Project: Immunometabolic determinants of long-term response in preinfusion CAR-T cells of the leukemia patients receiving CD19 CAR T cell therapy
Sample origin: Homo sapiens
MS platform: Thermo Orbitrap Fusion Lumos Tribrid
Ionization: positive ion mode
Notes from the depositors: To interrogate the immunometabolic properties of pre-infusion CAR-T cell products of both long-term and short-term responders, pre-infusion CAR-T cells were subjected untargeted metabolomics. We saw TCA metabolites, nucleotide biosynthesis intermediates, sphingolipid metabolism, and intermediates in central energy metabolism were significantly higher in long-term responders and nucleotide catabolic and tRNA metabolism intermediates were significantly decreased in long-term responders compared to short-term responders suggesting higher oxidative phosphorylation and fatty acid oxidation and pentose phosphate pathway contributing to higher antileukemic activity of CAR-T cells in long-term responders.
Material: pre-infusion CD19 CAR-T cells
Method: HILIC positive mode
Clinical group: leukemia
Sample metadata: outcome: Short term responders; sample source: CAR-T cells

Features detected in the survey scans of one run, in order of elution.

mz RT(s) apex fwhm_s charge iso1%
97.0759 340 4.5e5 14 - -
178.2850 340 1.7e5 4 - -
182.0812 340 1.2e5 5 - -
152.0706 341 5.1e5 7 1 8
125.1073 341 3.3e5 12 - -
96.0443 341 3.2e5 20 - -
328.1238 341 2.1e5 5 - -
154.0863 341 1.2e5 5 - -
139.1229 341 1.1e5 9 - -
346.1320 341 1.1e5 5 - -
479.2169 341 1.0e5 5 - -
337.1427 341 5.4e5 5 1 15
173.1284 341 4.2e5 29 1 14
228.0198 341 2.7e5 7 - -
122.0811 341 2.4e5 5 - -
247.0939 341 1.5e5 5 - -
364.1423 341 1.1e5 5 - -
284.0990 341 1.0e5 5 - -
432.1798 341 1.0e5 5 - -
130.1590 342 1.0e6 8 - -
98.0712 342 6.0e5 2 - -
408.1798 342 2.2e5 5 1 23
333.0793 342 1.9e5 4 - -
124.0869 342 1.5e5 2 - -
182.1087 342 1.2e5 5 - -
166.0862 342 1.0e5 8 - -
90.0913 342 3.0e5 14 - -
81.0446 342 2.6e5 7 - -
210.9931 342 2.5e5 5 - -
176.1394 342 2.3e5 6 - -
80.9478 342 2.0e5 4 - -
178.9863 342 1.4e5 5 - -
208.9344 342 1.3e5 4 - -
200.9683 342 1.2e5 4 - -
352.2150 342 1.2e5 8 - -
193.0019 343 3.6e5 5 - -
207.0175 343 3.0e5 5 - -
359.1246 343 2.5e5 4 - -
503.9083 343 2.3e5 2 - -
581.8855 343 2.2e5 3 - -
165.9909 343 1.7e5 5 - -
194.9973 343 1.5e5 5 - -
209.0129 343 1.3e5 5 - -
98.0712 345 7.4e5 2 - -
117.1134 345 6.7e5 3 - -
173.0331 346 4.7e5 3 - -
156.0066 346 2.5e5 3 - -
531.2063 346 1.7e5 4 - -
214.0597 346 1.5e5 3 - -
341.1496 346 1.3e5 4 - -
197.0332 346 1.3e5 3 - -
237.0474 346 1.2e5 3 - -
435.1795 346 1.2e5 28 - -
343.1467 346 1.1e5 3 - -
247.1199 346 1.1e5 4 - -
533.2034 346 1.1e5 4 - -
529.2088 346 1.0e5 4 - -
153.0902 346 6.7e5 5 1 5
175.0286 346 1.8e5 3 - -
291.1076 346 1.4e5 3 - -
158.0020 346 1.0e5 3 - -
122.0964 348 6.3e5 4 - -
131.1178 348 8.5e5 15 - -
244.0929 349 1.7e5 6 - -
98.0712 350 1.1e6 2 - -
104.1070 350 8.1e5 4 - -
191.0485 350 3.9e5 5 - -
124.0523 350 3.5e5 16 1 7
123.0552 350 3.4e5 28 1 9
112.0505 350 3.0e5 8 - -
124.0869 350 2.8e5 2 - -
210.1004 350 1.3e5 21 - -
232.1545 350 1.1e5 5 - -
235.0125 350 1.9e5 5 - -
266.0748 351 1.9e5 5 - -
165.9910 351 1.3e5 12 - -
178.2843 351 1.3e5 3 - -
100.0868 351 4.0e5 3 - -
83.0603 352 6.0e5 16 - -
87.0916 352 3.3e5 5 - -
98.0712 353 7.9e5 2 - -
114.1025 353 3.0e5 12 - -
124.0869 353 1.8e5 2 - -
97.0759 353 4.3e5 9 - -
197.1284 353 1.3e5 25 - -
101.0709 354 8.4e5 5 - -
134.1175 354 1.0e5 4 - -
130.1590 355 8.8e5 7 - -
152.0473 355 3.3e5 50 - -
71.0603 355 2.2e5 4 - -
208.9345 355 1.5e5 15 - -
82.9448 355 1.1e5 9 - -
140.1181 355 1.0e5 6 - -
131.1178 355 7.6e5 2 - -
118.1226 355 3.2e5 6 - -
214.9838 355 1.1e5 10 - -
83.0603 356 6.1e5 3 1 7
503.9086 356 2.1e5 2 - -
581.8856 356 1.7e5 2 - -
122.0874 357 1.2e6 2 - -
